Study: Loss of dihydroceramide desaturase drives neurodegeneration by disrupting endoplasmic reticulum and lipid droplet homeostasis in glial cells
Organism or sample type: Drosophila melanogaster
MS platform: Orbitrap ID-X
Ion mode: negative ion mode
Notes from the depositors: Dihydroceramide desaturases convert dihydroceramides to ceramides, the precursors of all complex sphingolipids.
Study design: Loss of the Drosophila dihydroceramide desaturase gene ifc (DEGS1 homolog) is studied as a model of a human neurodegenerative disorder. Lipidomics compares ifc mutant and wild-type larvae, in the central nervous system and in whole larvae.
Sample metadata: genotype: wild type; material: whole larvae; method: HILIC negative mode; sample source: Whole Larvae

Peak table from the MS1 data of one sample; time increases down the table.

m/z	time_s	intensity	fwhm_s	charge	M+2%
159.093	268	1.4e4	8	-	-
173.488	268	1.4e4	8	-	-
114.056	269	6.2e4	9	-	-
95.980	269	3.8e4	8	-	-
116.928	269	3.3e4	7	-	-
96.977	269	3.0e4	12	-	-
103.004	269	2.8e4	8	-	-
92.025	269	4.0e4	5	-	-
168.024	270	1.4e5	3	-	-
97.041	270	5.7e4	28	-	-
166.054	271	8.0e4	24	-	-
146.082	271	2.7e4	7	-	-
130.041	271	1.6e4	4	-	-
165.040	271	1.2e5	5	-	-
99.020	271	6.5e4	4	-	-
121.041	271	3.4e4	39	-	-
182.022	271	1.8e4	8	-	-
221.093	271	1.5e4	7	-	-
243.146	271	1.3e4	10	-	-
90.010	272	4.3e4	8	-	-
421.076	272	1.2e4	6	-	-
91.022	272	1.1e5	7	-	-
114.056	272	5.2e4	3	-	-
175.020	273	1.3e4	6	-	-
165.040	274	1.3e5	6	1	1
116.928	274	8.1e4	9	-	-
191.020	274	3.5e4	21	1	-
178.051	275	1.2e5	19	-	-
130.931	275	3.6e4	46	-	-
197.007	275	1.2e4	7	-	-
76.970	275	6.5e4	5	-	-
110.940	275	2.5e4	20	-	-
114.936	276	5.5e4	11	-	-
132.868	276	1.3e4	5	-	-
183.016	276	1.2e4	16	-	-
91.030	276	6.5e4	4	-	-
113.024	277	4.6e4	4	-	-
103.040	277	3.5e4	4	-	-
359.043	277	2.6e4	5	1	-
117.075	277	1.3e5	8	-	-
115.004	277	9.5e4	9	-	-
123.902	277	6.5e4	31	-	-
359.042	277	4.5e4	6	-	-
174.017	277	4.3e4	12	-	-
87.009	278	1.1e5	8	-	-
76.970	278	6.0e4	3	-	-
112.052	278	5.1e4	4	-	-
99.020	278	4.6e4	3	-	-
157.052	278	2.0e4	11	-	-
351.057	278	1.5e4	7	-	-
125.900	279	2.2e4	15	-	-
245.115	279	1.5e4	14	-	-
116.928	279	7.4e4	16	-	-
274.951	279	2.5e4	12	-	-
116.934	279	2.4e4	48	-	-
116.074	279	1.9e4	6	-	-
114.936	280	4.6e4	12	-	-
175.021	280	2.5e4	3	-	-
120.012	280	1.8e4	12	-	-
363.073	280	8.6e4	8	1	-
366.108	280	1.6e4	2	-	-
785.155	280	1.3e4	2	-	-
176.028	281	1.8e5	5	-	-
179.056	282	3.1e4	4	-	-
85.030	282	1.8e4	13	-	-
362.078	282	1.8e4	5	-	-
173.489	282	1.5e4	8	-	-
88.040	283	7.6e4	2	-	-
134.895	283	2.2e4	14	-	-
362.077	283	1.9e4	8	-	-
784.153	283	6.9e4	9	1	8
115.053	283	4.0e4	9	-	-
391.572	283	3.5e4	8	2	-
294.029	283	2.7e4	11	1	-
211.084	283	2.6e4	8	1	-
173.488	284	1.6e4	5	-	-
143.035	285	1.6e5	10	-	-
142.051	285	1.5e4	16	-	-
194.068	285	1.3e4	10	-	-
366.109	285	7.5e4	4	-	-
125.024	285	2.3e4	13	-	-
85.030	286	2.2e4	12	-	-
95.014	286	1.3e4	10	-	-
157.037	286	9.3e4	3	-	-
113.024	287	2.0e5	13	-	-
101.024	287	1.8e5	12	-	-
71.014	287	1.4e5	8	-	-
116.060	287	4.5e4	11	-	-
130.041	287	1.8e4	22	-	-
87.009	287	6.8e4	3	-	-
217.030	287	5.8e4	8	1	-
114.060	288	2.0e4	7	-	-
173.489	288	1.4e4	5	-	-
83.025	288	4.8e4	2	1	-
119.035	288	3.6e4	13	-	-
283.030	288	1.3e4	17	-	-
157.037	289	1.5e5	7	1	-
114.058	289	1.0e5	6	-	-
366.109	289	9.0e4	4	-	-
114.058	289	8.1e4	3	-	-
